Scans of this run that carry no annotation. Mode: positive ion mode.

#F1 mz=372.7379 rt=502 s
> 89.0590 10000
> 62.9285 5820
> 69.0694 5425
> 71.0851 5112
> 95.0845 4856
> 67.0535 4299
> 81.0688 4109
> 83.0847 3853
> 283.2619 3635
> 91.0533 3521
> 70.0650 3240
> 109.0998 3108
> 87.0431 2966
> 105.0691 2905
> 311.2926 2903
> 133.0858 2881
> 85.1001 2861
> 64.9262 2771
> 73.0271 2766
> 71.0485 2720
> 79.0537 2583
> 77.0381 2571
> 93.0687 2125
> 97.1002 2101
> 60.0441 1909
> 107.0845 1859
> 88.0751 1661
> 65.0383 1599

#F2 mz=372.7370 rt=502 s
> 89.0589 10000
> 62.9284 4985
> 71.0850 4651
> 95.0849 3813
> 69.0691 3486
> 67.0537 3452
> 81.0691 3267
> 283.2617 2842
> 109.1003 2710
> 73.0278 2544
> 77.0375 2522
> 83.0847 2390
> 85.1005 2356
> 70.0649 2280
> 87.0435 2279
> 105.0691 2278
> 71.0484 2228
> 133.0858 2208
> 79.0537 2079
> 311.2925 1982
> 64.9266 1917
> 91.0538 1880
> 88.0748 1565
> 60.0450 1541
> 97.0646 1420
> 97.1004 1392
> 121.0992 1320
> 93.0689 1307

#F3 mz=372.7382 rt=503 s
> 89.0588 10000
> 71.0850 5938
> 62.9284 4937
> 95.0847 4124
> 67.0537 3813
> 69.0691 3752
> 81.0693 2898
> 70.0647 2720
> 91.0531 2576
> 283.2612 2510
> 71.0484 2452
> 83.0849 2423
> 77.0381 2400
> 85.0999 2307
> 87.0430 2125
> 311.2924 2096
> 109.0998 2063
> 105.0689 2059
> 64.9264 2046
> 60.0445 1947
> 73.0274 1919
> 133.0855 1915
> 93.0687 1890
> 79.0538 1857
> 97.1008 1771
> 121.1003 1364
> 88.0752 1346
> 107.0844 1289

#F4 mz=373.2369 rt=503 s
> 89.0587 10000
> 62.9284 5566
> 71.0849 5479
> 67.0536 4573
> 95.0849 4260
> 69.0691 4038
> 81.0694 3948
> 87.0435 3406
> 83.0847 3235
> 73.0278 3059
> 70.0643 2979
> 283.2626 2976
> 311.2936 2888
> 71.0490 2852
> 85.1003 2666
> 77.0377 2651
> 133.0857 2551
> 109.1005 2502
> 91.0539 2448
> 88.0751 2435
> 79.0538 2284
> 64.9262 2192
> 60.0442 2191
> 105.0692 1913
> 121.1002 1873
> 93.0693 1862
> 107.0846 1659
> 97.0643 1558

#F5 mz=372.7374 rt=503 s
> 89.0590 10000
> 71.0849 5776
> 62.9285 5225
> 67.0534 4971
> 69.0691 4534
> 95.0847 4011
> 81.0692 3828
> 70.0655 3315
> 311.2924 3120
> 85.1005 3108
> 283.2623 2922
> 71.0486 2822
> 83.0845 2705
> 77.0380 2593
> 87.0442 2502
> 109.1000 2446
> 133.0856 2311
> 91.0536 2290
> 73.0284 2208
> 88.0749 2150
> 64.9264 2092
> 121.0996 1953
> 107.0843 1917
> 79.0535 1830
> 65.0381 1429
> 97.1002 1404
> 60.0807 1389
> 119.0847 1351

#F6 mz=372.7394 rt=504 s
> 89.0589 10000
> 71.0849 5044
> 62.9284 4255
> 81.0691 3481
> 69.0693 3450
> 67.0535 3447
> 95.0848 3257
> 70.0651 2622
> 77.0379 2598
> 71.0486 2566
> 83.0847 2422
> 85.1003 2296
> 87.0439 2240
> 283.2624 2235
> 311.2923 2212
> 133.0846 2091
> 64.9263 2062
> 109.0997 2025
> 97.1003 2013
> 91.0532 1895
> 73.0281 1859
> 105.0688 1749
> 309.2783 1661
> 107.0842 1559
> 60.0443 1541
> 79.0535 1383
> 133.0969 1318
> 93.0687 1183

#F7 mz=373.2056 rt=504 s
> 89.0504 10000
> 71.0783 4946
> 67.0473 4680
> 69.0622 4629
> 95.0754 4495
> 62.9223 4482
> 81.0615 4114
> 283.2349 2952
> 83.0767 2468
> 77.0306 2449
> 71.0420 2373
> 133.0734 2368
> 311.2622 2357
> 87.0347 2344
> 85.0923 2308
> 109.0892 2211
> 91.0447 2137
> 73.0205 1993
> 70.0585 1981
> 105.0584 1976
> 79.0459 1953
> 64.9205 1941
> 60.0381 1669
> 107.0746 1589
> 88.0665 1478
> 121.0883 1318
> 309.2465 1295
> 97.0546 1281

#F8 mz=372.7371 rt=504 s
> 89.0592 10000
> 71.0847 4971
> 62.9284 4790
> 95.0846 4128
> 67.0533 3962
> 81.0687 3774
> 69.0694 3259
> 283.2620 3257
> 109.1002 3088
> 83.0852 3057
> 71.0489 2896
> 311.2937 2739
> 73.0275 2729
> 133.0857 2676
> 91.0531 2563
> 70.0646 2510
> 79.0536 2313
> 64.9263 2235
> 87.0436 2223
> 77.0378 2098
> 85.1001 2095
> 97.1001 1862
> 93.0686 1797
> 60.0803 1738
> 121.1001 1719
> 107.0842 1685
> 105.0680 1641
> 60.0451 1494

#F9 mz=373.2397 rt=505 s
> 89.0588 10000
> 71.0849 6128
> 62.9282 5200
> 67.0534 4626
> 95.0845 4622
> 69.0696 4331
> 81.0691 4231
> 83.0849 4058
> 70.0643 3455
> 87.0432 2983
> 91.0531 2886
> 311.2921 2822
> 64.9262 2729
> 77.0382 2671
> 109.1004 2639
> 73.0277 2561
> 85.1003 2542
> 71.0487 2527
> 283.2620 2411
> 133.0860 2283
> 93.0682 2208
> 79.0532 2076
> 97.1004 1871
> 88.0744 1726
> 65.0375 1672
> 60.0805 1627
> 309.2777 1610
> 121.0995 1599

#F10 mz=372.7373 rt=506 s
> 89.0589 10000
> 71.0852 5806
> 62.9283 5566
> 67.0532 4419
> 95.0843 4375
> 69.0692 4343
> 81.0693 4082
> 91.0537 3684
> 83.0845 3328
> 87.0435 3025
> 283.2613 2961
> 70.0645 2842
> 85.1001 2749
> 71.0485 2690
> 109.0998 2651
> 79.0538 2546
> 64.9266 2347
> 93.0690 2288
> 311.2934 2251
> 77.0381 2224
> 133.0842 1893
> 107.0846 1884
> 121.1000 1731
> 97.1007 1714
> 105.0688 1622
> 60.0803 1572
> 97.0636 1564
> 60.0437 1506

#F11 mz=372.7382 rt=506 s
> 89.0589 10000
> 71.0850 5425
> 62.9284 4858
> 81.0692 4819
> 67.0534 4265
> 69.0694 3940
> 95.0845 3896
> 283.2618 3401
> 91.0537 3196
> 85.1004 2888
> 83.0849 2791
> 79.0536 2668
> 93.0689 2642
> 71.0487 2600
> 64.9264 2520
> 109.1001 2499
> 73.0279 2489
> 311.2928 2454
> 70.0641 2278
> 87.0433 2261
> 77.0380 2188
> 97.1004 1965
> 133.0861 1963
> 60.0803 1853
> 105.0687 1847
> 107.0844 1809
> 309.2770 1711
> 121.0998 1677

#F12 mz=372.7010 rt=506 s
> 89.0502 10000
> 71.0779 6069
> 67.0471 4897
> 95.0751 4880
> 69.0630 4819
> 62.9225 4744
> 81.0613 4597
> 70.0578 3599
> 83.0768 3225
> 283.2339 3113
> 311.2621 2922
> 77.0301 2773
> 109.0891 2686
> 87.0345 2646
> 85.0915 2617
> 133.0718 2603
> 71.0415 2412
> 73.0204 2360
> 79.0457 2230
> 93.0597 2224
> 91.0447 2118
> 97.0907 2085
> 64.9198 1840
> 123.0671 1606
> 60.0739 1478
> 309.2454 1472
> 88.0666 1437
> 97.0550 1333

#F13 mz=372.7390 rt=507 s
> 89.0589 10000
> 71.0849 5474
> 69.0694 5083
> 62.9283 4995
> 81.0691 4124
> 67.0537 4084
> 95.0849 4004
> 83.0847 3174
> 87.0436 2788
> 109.1007 2783
> 283.2618 2781
> 311.2930 2480
> 70.0648 2343
> 73.0280 2314
> 91.0533 2280
> 77.0381 2240
> 71.0485 2103
> 64.9257 2062
> 107.0851 1890
> 133.0862 1888
> 85.1007 1823
> 79.0533 1580
> 105.0687 1482
> 93.0685 1455
> 309.2770 1455
> 97.1007 1294
> 60.0803 1283
> 121.0998 1281

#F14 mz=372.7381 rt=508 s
> 89.0590 10000
> 71.0848 5273
> 69.0694 4565
> 95.0844 4446
> 62.9283 4431
> 67.0537 4077
> 81.0690 4033
> 83.0846 3796
> 85.1002 3181
> 283.2607 3145
> 87.0437 3083
> 70.0647 2971
> 109.0999 2800
> 311.2932 2725
> 71.0489 2646
> 64.9267 2585
> 97.0998 2583
> 91.0536 2544
> 79.0533 2539
> 77.0376 2491
> 133.0866 2147
> 88.0753 2000
> 107.0845 1940
> 105.0692 1863
> 93.0691 1841
> 73.0279 1692
> 97.0647 1678
> 121.0993 1643

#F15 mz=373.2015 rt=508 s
> 89.0499 10000
> 71.0780 5054
> 81.0613 4341
> 67.0469 4331
> 95.0753 4270
> 69.0624 4075
> 62.9220 3787
> 283.2320 3467
> 70.0576 3140
> 83.0763 3081
> 109.0890 3040
> 77.0300 2634
> 311.2616 2544
> 85.0917 2539
> 73.0203 2318
> 91.0440 2278
> 71.0417 2209
> 93.0600 2130
> 64.9202 2115
> 87.0344 2067
> 133.0721 2021
> 79.0459 1902
> 121.0875 1732
> 97.0901 1725
> 60.0379 1647
> 309.2467 1533
> 105.0583 1466
> 88.0659 1312

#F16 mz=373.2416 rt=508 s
> 89.0588 10000
> 71.0848 5513
> 62.9285 5322
> 69.0691 4609
> 95.0849 4290
> 81.0690 4285
> 67.0537 4136
> 83.0849 3875
> 109.0999 3354
> 283.2623 3069
> 85.1001 3064
> 311.2931 2861
> 71.0486 2852
> 87.0430 2769
> 70.0650 2524
> 64.9268 2365
> 91.0539 2365
> 133.0854 2325
> 77.0381 2240
> 73.0280 1917
> 79.0536 1865
> 88.0752 1743
> 97.1000 1718
> 97.0642 1642
> 93.0688 1550
> 73.0461 1539
> 65.0380 1487
> 107.0843 1486

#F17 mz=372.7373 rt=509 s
> 89.0589 10000
> 71.0852 5776
> 62.9285 4734
> 69.0693 4553
> 67.0535 4526
> 81.0687 3806
> 95.0845 3787
> 283.2625 2883
> 83.0847 2773
> 311.2928 2771
> 71.0483 2563
> 91.0535 2379
> 109.1000 2356
> 85.1003 2258
> 133.0864 2224
> 70.0652 2220
> 87.0431 2169
> 93.0691 2137
> 64.9264 2135
> 73.0278 1957
> 79.0532 1885
> 77.0381 1857
> 88.0744 1711
> 107.0838 1703
> 73.0457 1699
> 121.1002 1531
> 309.2768 1420
> 97.1004 1375

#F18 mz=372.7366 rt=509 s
> 89.0591 10000
> 62.9282 5547
> 95.0846 5469
> 71.0848 5220
> 67.0534 5103
> 69.0693 4563
> 81.0690 4539
> 283.2619 3423
> 83.0844 3374
> 87.0432 3359
> 133.0854 3159
> 70.0647 3098
> 311.2928 2996
> 73.0281 2898
> 79.0534 2837
> 91.0535 2830
> 85.1007 2603
> 109.1004 2534
> 64.9265 2352
> 77.0379 2292
> 73.0456 2279
> 71.0486 1863
> 60.0443 1835
> 88.0747 1792
> 107.0842 1667
> 93.0689 1564
> 184.0718 1509
> 207.0309 1478

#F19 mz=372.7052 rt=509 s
> 89.0505 10000
> 71.0783 6069
> 69.0628 4878
> 62.9224 4731
> 67.0468 4255
> 95.0758 4197
> 83.0769 3423
> 311.2634 3296
> 283.2348 3137
> 81.0616 3020
> 85.0924 2939
> 109.0898 2852
> 70.0582 2759
> 77.0304 2720
> 71.0415 2588
> 133.0728 2585
> 87.0351 2346
> 79.0461 2185
> 64.9202 2114
> 73.0209 2065
> 91.0451 2034
> 73.0392 1658
> 60.0746 1639
> 123.0674 1636
> 93.0598 1594
> 97.0905 1589
> 123.1043 1525
> 119.0737 1420

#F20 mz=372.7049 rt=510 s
> 89.0510 10000
> 71.0782 5850
> 62.9228 5327
> 67.0474 4746
> 81.0617 4697
> 69.0628 4548
> 95.0759 4519
> 91.0449 3042
> 77.0307 2942
> 87.0351 2893
> 70.0583 2849
> 109.0901 2825
> 85.0929 2820
> 83.0774 2773
> 311.2641 2568
> 71.0425 2473
> 283.2351 2395
> 64.9206 2335
> 133.0736 2328
> 73.0207 2172
> 93.0606 2028
> 121.0888 1951
> 88.0664 1887
> 97.0916 1869
> 123.0675 1824
> 79.0459 1743
> 73.0390 1694
> 105.0586 1476

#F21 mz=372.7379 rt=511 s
> 89.0589 10000
> 71.0850 6572
> 62.9284 5083
> 69.0694 4941
> 95.0847 4338
> 67.0535 4092
> 81.0686 3848
> 83.0847 3733
> 283.2621 3545
> 70.0648 3313
> 85.1006 3245
> 91.0536 3115
> 109.1000 3003
> 87.0434 2908
> 73.0278 2849
> 77.0382 2620
> 311.2919 2600
> 71.0485 2249
> 79.0540 2239
> 133.0858 2238
> 93.0682 2136
> 64.9264 1940
> 60.0443 1917
> 73.0452 1726
> 121.0988 1665
> 97.1002 1580
> 105.0688 1548
> 97.0662 1526

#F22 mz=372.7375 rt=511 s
> 89.0589 10000
> 71.0852 5938
> 69.0697 4404
> 81.0691 4375
> 95.0842 4089
> 62.9281 3945
> 67.0537 3821
> 83.0847 3284
> 311.2932 2808
> 283.2618 2722
> 77.0379 2695
> 79.0534 2644
> 91.0528 2524
> 109.1002 2313
> 85.1001 2296
> 87.0436 2191
> 70.0647 2150
> 60.0444 1910
> 71.0484 1858
> 73.0275 1853
> 133.0863 1827
> 88.0745 1793
> 93.0687 1744
> 97.1001 1562
> 64.9265 1479
> 60.0802 1299
> 107.0845 1261
> 73.0460 1238

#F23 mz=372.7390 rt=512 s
> 89.0591 10000
> 71.0849 6616
> 95.0845 4534
> 67.0538 4209
> 62.9284 4163
> 81.0698 3909
> 69.0696 3569
> 283.2625 3440
> 85.1002 3342
> 83.0847 2825
> 311.2929 2773
> 87.0434 2500
> 70.0649 2393
> 109.1002 2366
> 91.0528 2285
> 133.0858 2234
> 73.0278 2163
> 149.0223 2159
> 71.0479 2158
> 79.0534 2119
> 77.0381 1891
> 93.0691 1842
> 64.9262 1812
> 105.0684 1495
> 97.1004 1482
> 88.0747 1470
> 60.0450 1351
> 184.0719 1324

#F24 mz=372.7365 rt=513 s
> 89.0590 10000
> 71.0847 6714
> 62.9284 4785
> 81.0688 4626
> 149.0225 4490
> 67.0535 4062
> 70.0649 3872
> 69.0696 3867
> 95.0843 3777
> 283.2614 3469
> 311.2931 2976
> 77.0382 2703
> 109.1002 2622
> 87.0430 2617
> 71.0483 2455
> 83.0847 2430
> 85.1007 2251
> 91.0535 2196
> 64.9261 2068
> 93.0685 2051
> 79.0534 2032
> 133.0843 1995
> 73.0274 1965
> 60.0442 1884
> 65.0380 1855
> 107.0842 1842
> 97.1001 1744
> 105.0688 1440

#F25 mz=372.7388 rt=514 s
> 89.0590 10000
> 71.0851 6328
> 149.0223 5322
> 62.9283 5103
> 67.0537 3918
> 81.0690 3911
> 95.0843 3821
> 83.0843 3311
> 91.0540 3054
> 283.2632 3003
> 69.0693 2986
> 311.2931 2620
> 70.0654 2351
> 133.0863 2268
> 85.1004 2170
> 77.0376 2163
> 64.9262 2124
> 87.0430 2097
> 71.0484 2081
> 60.0801 2021
> 109.0997 2019
> 73.0277 1713
> 97.0996 1669
> 93.0686 1556
> 309.2767 1554
> 79.0539 1548
> 97.0635 1481
> 65.0376 1394

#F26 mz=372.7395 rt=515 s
> 89.0590 10000
> 149.0219 6138
> 71.0849 6060
> 62.9284 5181
> 67.0535 4666
> 95.0847 4514
> 81.0692 4399
> 69.0692 4216
> 60.0806 3948
> 283.2616 3374
> 83.0847 3193
> 77.0377 2930
> 311.2931 2832
> 133.0858 2805
> 109.0999 2737
> 71.0483 2676
> 73.0280 2527
> 85.1003 2463
> 64.9264 2267
> 79.0532 2223
> 91.0534 2200
> 93.0687 2161
> 70.0643 2096
> 87.0433 2047
> 65.0381 1775
> 107.0840 1760
> 184.0728 1675
> 97.1003 1632

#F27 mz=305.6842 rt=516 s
> 89.0592 10000
> 71.0849 5312
> 60.0802 4514
> 67.0535 4194
> 149.0223 4011
> 69.0692 3770
> 81.0692 3555
> 62.9282 3525
> 95.0854 3184
> 83.0847 3022
> 283.2629 2593
> 87.0430 2576
> 70.0651 2485
> 91.0537 2241
> 71.0487 2156
> 77.0381 2133
> 109.0999 2068
> 85.1008 2013
> 64.9262 1975
> 73.0276 1917
> 133.0854 1846
> 79.0535 1683
> 107.0846 1635
> 88.0748 1516
> 93.0683 1355
> 123.1160 1200
> 60.0446 1169
> 97.1001 1106

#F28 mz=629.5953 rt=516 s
> 89.0592 10000
> 71.0849 6382
> 60.0804 5381
> 67.0536 4375
> 62.9286 4036
> 95.0847 3960
> 81.0689 3831
> 149.0223 3821
> 69.0692 3770
> 495.2632 3108
> 77.0378 3083
> 283.2617 2900
> 311.2931 2622
> 439.2005 2539
> 85.1003 2451
> 87.0429 2396
> 83.0850 2378
> 71.0485 2267
> 109.1007 2244
> 70.0646 2166
> 64.9267 2052
> 91.0536 1958
> 73.0278 1870
> 79.0530 1757
> 133.0847 1732
> 93.0691 1705
> 383.1370 1473
> 107.0840 1428

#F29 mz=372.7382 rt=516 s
> 89.0590 10000
> 60.0801 6484
> 71.0849 5239
> 62.9282 4429
> 69.0693 3845
> 81.0691 3740
> 149.0222 3459
> 67.0535 3425
> 283.2620 2830
> 70.0644 2737
> 95.0845 2617
> 311.2921 2559
> 109.1003 2532
> 83.0848 2386
> 133.0863 2059
> 91.0538 2006
> 71.0487 1957
> 77.0383 1813
> 87.0433 1782
> 85.1007 1761
> 79.0534 1671
> 73.0272 1604
> 65.0379 1592
> 121.1002 1506
> 64.9265 1384
> 123.1143 1364
> 88.0749 1324
> 107.0841 1257

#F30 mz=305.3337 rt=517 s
> 89.0591 10000
> 60.0801 7886
> 71.0850 6206
> 81.0693 4412
> 62.9281 4021
> 67.0534 3931
> 149.0228 3406
> 69.0693 3384
> 83.0849 3213
> 95.0847 3108
> 283.2618 3025
> 71.0486 2627
> 85.1008 2622
> 87.0432 2571
> 109.0996 2440
> 77.0382 2283
> 73.0281 2216
> 70.0650 2213
> 97.1003 2131
> 93.0687 1781
> 91.0527 1709
> 79.0535 1675
> 64.9271 1541
> 133.0843 1393
> 107.0842 1356
> 184.0719 1331
> 88.0744 1289
> 123.1157 1236

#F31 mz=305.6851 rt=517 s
> 60.0804 10000
> 89.0588 9746
> 71.0849 6470
> 62.9283 4944
> 67.0533 4133
> 69.0693 3577
> 81.0691 3435
> 95.0846 3293
> 283.2618 3091
> 85.1004 3018
> 149.0218 2815
> 83.0849 2764
> 70.0645 2686
> 109.0999 2559
> 77.0377 2491
> 87.0437 2466
> 91.0536 2345
> 73.0279 2246
> 79.0536 2191
> 64.9265 2018
> 133.0865 2004
> 71.0488 1896
> 107.0846 1788
> 60.0446 1726
> 97.1011 1479
> 65.0379 1346
> 88.0744 1296
> 93.0682 1273

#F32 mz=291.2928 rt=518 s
> 60.0748 10000
> 89.0508 7412
> 71.0786 5542
> 81.0611 3870
> 62.9225 3733
> 67.0477 3281
> 95.0759 2966
> 69.0631 2695
> 83.0772 2651
> 85.0921 2441
> 133.0730 2369
> 87.0354 2307
> 91.0450 2263
> 71.0421 2076
> 77.0307 2065
> 109.0903 1971
> 283.2357 1794
> 79.0462 1761
> 64.9205 1732
> 70.0586 1724
> 73.0208 1616
> 93.0599 1471
> 97.0918 1453
> 149.0074 1453
> 107.0739 1360
> 88.0670 1332
> 184.0557 1329
> 60.0388 1305

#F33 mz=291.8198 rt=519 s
> 60.0804 10000
> 89.0589 7617
> 62.9283 3687
> 71.0849 3672
> 69.0690 2971
> 95.0848 2703
> 67.0537 2698
> 77.0381 2539
> 81.0691 2377
> 283.2620 2180
> 70.0651 2061
> 85.1001 1921
> 83.0848 1787
> 109.0995 1785
> 64.9261 1757
> 91.0538 1718
> 87.0432 1687
> 93.0683 1592
> 71.0484 1564
> 133.0860 1469
> 79.0538 1406
> 97.1013 1289
> 73.0277 1227
> 107.0838 1224
> 88.0748 1084
> 102.0904 946
> 101.0593 902
> 60.0435 851

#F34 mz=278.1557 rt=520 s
> 60.0801 10000
> 89.0587 9326
> 62.9282 5977
> 71.0850 5898
> 95.0845 3982
> 69.0696 3577
> 81.0693 3276
> 67.0539 3096
> 83.0849 2942
> 87.0435 2512
> 70.0642 2329
> 77.0382 2325
> 133.0863 2134
> 109.1003 2080
> 64.9263 2063
> 93.0689 2047
> 71.0485 1965
> 85.1008 1624
> 91.0538 1514
> 79.0533 1499
> 73.0272 1447
> 184.0711 1379
> 123.0795 1335
> 97.1007 1316
> 107.0842 1251
> 60.0447 1193
> 105.0686 1187
> 97.0649 1135

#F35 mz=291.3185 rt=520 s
> 60.0803 10000
> 89.0585 8506
> 71.0848 5552
> 62.9283 4668
> 67.0535 3379
> 81.0688 3003
> 83.0848 2886
> 87.0432 2793
> 77.0376 2729
> 73.0277 2727
> 64.9266 2646
> 69.0693 2551
> 95.0843 2512
> 71.0483 2388
> 70.0650 2300
> 133.0850 2161
> 91.0531 2124
> 283.2615 2112
> 79.0527 2091
> 109.1007 2078
> 85.1005 1865
> 184.0723 1771
> 97.1009 1548
> 60.0439 1337
> 88.0746 1304
> 93.0682 1277
> 101.0588 1254
> 90.9751 1252

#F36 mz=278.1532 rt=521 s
> 60.0804 10000
> 89.0591 8784
> 62.9282 5508
> 71.0843 3308
> 69.0693 3225
> 67.0534 3040
> 95.0843 2817
> 81.0686 2656
> 77.0381 2607
> 71.0484 2303
> 133.0860 2192
> 91.0535 2098
> 70.0644 2070
> 83.0851 1924
> 87.0431 1836
> 64.9265 1826
> 109.1003 1818
> 79.0531 1725
> 73.0278 1576
> 93.0688 1427
> 85.1002 1383
> 123.0786 1234
> 88.0750 1192
> 65.0378 1156
> 107.0828 1061
> 60.0433 1056
> 184.0723 1038
> 121.0995 958

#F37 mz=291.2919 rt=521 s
> 60.0745 10000
> 89.0505 9966
> 62.9224 5464
> 71.0781 4639
> 64.9198 3933
> 81.0607 3694
> 67.0466 3591
> 69.0625 3494
> 91.0453 3235
> 87.0346 2854
> 95.0753 2817
> 77.0299 2776
> 133.0721 2732
> 70.0578 2651
> 73.0208 2405
> 83.0767 2269
> 85.0919 2228
> 283.2328 2054
> 109.0896 1852
> 71.0415 1760
> 79.0455 1732
> 93.0599 1705
> 88.0656 1410
> 107.0740 1373
> 97.0553 1366
> 105.0585 1301
> 184.0543 1232
> 123.0672 1152

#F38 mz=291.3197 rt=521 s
> 89.0590 10000
> 60.0802 9556
> 62.9284 7466
> 71.0848 6274
> 95.0847 4536
> 81.0690 3909
> 67.0536 3464
> 91.0535 3179
> 70.0645 3049
> 77.0380 2959
> 85.1002 2859
> 79.0537 2739
> 133.0852 2732
> 83.0844 2607
> 69.0691 2573
> 64.9259 2480
> 87.0432 2330
> 109.1005 2078
> 73.0278 1952
> 107.0840 1750
> 283.2623 1696
> 71.0486 1611
> 65.0377 1517
> 121.0991 1493
> 97.0990 1490
> 93.0680 1257
> 73.0458 1144
> 119.0836 1064

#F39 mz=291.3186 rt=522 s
> 89.0588 10000
> 60.0800 6318
> 71.0847 5063
> 62.9285 4595
> 67.0535 3547
> 95.0843 3525
> 81.0688 2949
> 69.0691 2920
> 64.9261 2656
> 77.0379 2456
> 70.0646 2271
> 71.0486 2249
> 109.1000 2246
> 85.1005 2229
> 73.0279 2007
> 87.0431 1921
> 91.0535 1875
> 133.0861 1631
> 93.0689 1514
> 283.2619 1505
> 83.0841 1501
> 79.0534 1473
> 184.0712 1385
> 97.1003 1235
> 107.0839 1189
> 123.1151 1087
> 88.0744 1068
> 80.0505 1052

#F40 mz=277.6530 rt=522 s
> 89.0586 10000
> 62.9283 6523
> 71.0852 6372
> 60.0802 6206
> 67.0538 3777
> 70.0647 3538
> 95.0846 3474
> 81.0692 3262
> 64.9267 3252
> 69.0691 2876
> 91.0537 2734
> 77.0380 2556
> 87.0430 2490
> 109.1001 2374
> 73.0281 2202
> 184.0719 2059
> 83.0847 2053
> 133.0860 1963
> 71.0489 1893
> 79.0530 1871
> 85.1010 1696
> 97.1002 1658
> 88.0738 1548
> 107.0836 1484
> 105.0677 1333
> 97.0662 1252
> 123.1142 1190
> 93.0685 1187

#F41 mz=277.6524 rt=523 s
> 89.0587 10000
> 62.9285 7437
> 60.0800 5791
> 71.0853 5239
> 67.0534 4192
> 70.0644 4048
> 69.0694 3806
> 77.0376 3586
> 91.0531 3411
> 81.0689 3406
> 95.0844 3394
> 87.0433 2866
> 79.0536 2556
> 71.0490 2551
> 133.0848 2268
> 64.9268 2194
> 73.0276 2175
> 85.1002 2148
> 83.0848 1963
> 109.0996 1913
> 88.0750 1600
> 184.0729 1536
> 107.0842 1477
> 65.0378 1432
> 121.0984 1292
> 90.9751 1257
> 93.0687 1202
> 97.1001 1199

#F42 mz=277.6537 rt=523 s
> 89.0587 10000
> 62.9284 6924
> 60.0807 5811
> 71.0847 3940
> 95.0846 3750
> 77.0375 3564
> 70.0646 3357
> 81.0682 2783
> 69.0690 2712
> 64.9265 2651
> 87.0435 2637
> 133.0858 2593
> 67.0532 2542
> 71.0486 2466
> 93.0688 2163
> 73.0270 1997
> 91.0531 1986
> 83.0846 1885
> 184.0713 1875
> 109.0993 1770
> 107.0832 1713
> 85.1005 1659
> 65.0381 1562
> 79.0534 1514
> 105.0683 1481
> 80.0494 1396
> 60.0439 1316
> 88.0757 1302

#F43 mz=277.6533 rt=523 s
> 89.0589 10000
> 62.9284 6572
> 60.0799 3660
> 67.0531 3381
> 71.0848 3130
> 64.9264 3088
> 69.0694 2922
> 70.0649 2915
> 77.0377 2798
> 73.0274 2776
> 95.0842 2700
> 81.0690 2654
> 87.0433 2150
> 79.0537 2067
> 91.0537 2037
> 83.0846 1904
> 133.0848 1877
> 109.1003 1792
> 93.0688 1770
> 85.0997 1573
> 71.0476 1493
> 184.0713 1455
> 73.0636 1401
> 105.0691 1182
> 82.0647 1129
> 97.0658 1098
> 94.0647 1034
> 88.0755 1001

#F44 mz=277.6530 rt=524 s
> 89.0589 10000
> 62.9283 5493
> 71.0850 3723
> 60.0802 3699
> 64.9264 3047
> 77.0376 2908
> 87.0432 2849
> 67.0534 2795
> 69.0695 2754
> 91.0538 2460
> 70.0642 2441
> 81.0692 2401
> 71.0476 2125
> 133.0846 2061
> 79.0529 2023
> 95.0846 1882
> 73.0276 1788
> 83.0848 1766
> 184.0717 1418
> 65.0374 1355
> 109.1002 1350
> 85.0999 1349
> 88.0747 1318
> 121.0995 1305
> 105.0693 1243
> 72.0814 1212
> 60.0442 1167
> 93.0671 1124

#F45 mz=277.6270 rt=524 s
> 89.0504 10000
> 62.9224 7275
> 60.0746 4524
> 71.0781 3850
> 67.0474 3723
> 64.9204 3477
> 77.0304 3108
> 95.0755 3108
> 81.0613 2805
> 69.0632 2452
> 73.0210 2300
> 70.0576 2271
> 91.0447 2205
> 133.0720 2129
> 71.0420 2112
> 83.0767 2102
> 87.0344 2061
> 79.0460 1957
> 88.0664 1935
> 90.9669 1663
> 123.0670 1506
> 119.0719 1259
> 65.0325 1254
> 107.0745 1240
> 93.0607 1240
> 184.0543 1215
> 97.0905 1134
> 101.0491 1130

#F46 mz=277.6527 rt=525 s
> 89.0593 10000
> 62.9285 7412
> 71.0846 4180
> 60.0802 3723
> 64.9265 3203
> 70.0641 3145
> 91.0535 3098
> 87.0432 2988
> 81.0694 2805
> 69.0691 2766
> 77.0381 2725
> 67.0534 2607
> 71.0482 2454
> 133.0857 2267
> 83.0849 2188
> 95.0840 1973
> 73.0277 1860
> 65.0386 1740
> 85.1000 1594
> 80.0526 1520
> 79.0543 1486
> 109.0996 1475
> 60.0447 1394
> 84.9587 1313
> 184.0718 1298
> 90.9758 1105
> 73.0637 1067
> 101.0587 1041

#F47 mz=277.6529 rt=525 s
> 89.0592 10000
> 62.9284 9287
> 64.9265 3726
> 60.0799 3594
> 73.0273 3396
> 71.0846 3389
> 81.0688 3301
> 87.0431 3269
> 67.0534 2751
> 70.0650 2622
> 77.0374 2527
> 71.0486 2365
> 95.0847 2363
> 79.0539 2249
> 133.0848 2219
> 69.0685 1990
> 91.0535 1732
> 90.9756 1561
> 184.0728 1543
> 83.0848 1420
> 72.0797 1364
> 88.0744 1299
> 85.1006 1252
> 60.0435 1248
> 65.0375 1234
> 105.0693 1229
> 80.0499 1211
> 109.0990 1203

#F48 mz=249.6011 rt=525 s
> 89.0513 10000
> 62.9233 8462
> 71.0790 4016
> 77.0316 3472
> 81.0620 2883
> 60.0753 2871
> 69.0634 2810
> 73.0228 2808
> 67.0479 2793
> 71.0432 2629
> 64.9211 2328
> 87.0354 2327
> 95.0761 2184
> 133.0739 2108
> 79.0472 2085
> 70.0585 1959
> 91.0460 1851
> 85.0933 1652
> 65.0321 1501
> 83.0774 1440
> 60.0382 1355
> 109.0919 1221
> 93.0609 1207
> 107.0751 1154
> 90.9679 1144
> 84.9522 1144
> 184.0570 1054
> 97.0907 1011

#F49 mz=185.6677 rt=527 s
> 62.9283 10000
> 89.0589 7681
> 64.9265 3911
> 84.9588 2607
> 71.0844 1919
> 77.0378 1899
> 91.0528 1814
> 81.0696 1715
> 133.0847 1621
> 95.0843 1498
> 87.0431 1439
> 70.0647 1422
> 79.0544 1372
> 69.0692 1305
> 73.0277 1285
> 65.0375 1184
> 67.0535 1115
> 72.0803 1052
> 80.0518 1037
> 140.9172 958
> 109.0993 956
> 71.0484 938
> 60.0795 936
> 85.1002 849
> 107.0847 830
> 83.0848 807
> 93.0701 805
> 90.9766 665

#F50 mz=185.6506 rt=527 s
> 62.9224 10000
> 89.0503 5522
> 64.9203 3862
> 84.9509 2654
> 133.0727 1700
> 87.0347 1674
> 77.0302 1671
> 73.0205 1655
> 91.0447 1432
> 70.0582 1418
> 79.0457 1339
> 71.0780 1301
> 67.0472 1265
> 69.0624 1237
> 60.0744 1064
> 83.0776 981
> 93.0600 978
> 81.0610 891
> 140.9010 804
> 95.0750 787
> 80.0419 754
> 65.0312 731
> 73.0569 685
> 90.9667 685
> 109.0634 602
> 107.0376 589
> 97.0916 569
> 71.0422 557

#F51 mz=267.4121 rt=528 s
> 62.9223 10000
> 89.0508 6328
> 64.9203 3430
> 77.0303 2183
> 73.0211 2048
> 84.9508 1987
> 67.0474 1697
> 214.8969 1527
> 70.0586 1482
> 71.0416 1420
> 71.0776 1306
> 91.0445 1300
> 60.0750 1278
> 133.0722 1267
> 140.9029 1237
> 79.0463 1214
> 81.0620 1099
> 87.0348 1098
> 95.0763 995
> 85.0921 950
> 80.0428 936
> 73.0576 854
> 69.0629 844
> 72.0748 784
> 65.0320 679
> 96.9169 668
> 90.9666 649
> 88.0660 643

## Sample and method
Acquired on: 6540 Q-TOF LC/MS
Preparation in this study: Purified toxin standards analysed by reverse-phase LC-MS/MS on an Agilent 6540 Q-TOF.
Sample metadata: run type: standard
Title: MetaboLights MTBLS599 - GNPS Marine toxins spectral database for dereplication purpose
Tags: GNPS Metabolomics MetaboLights
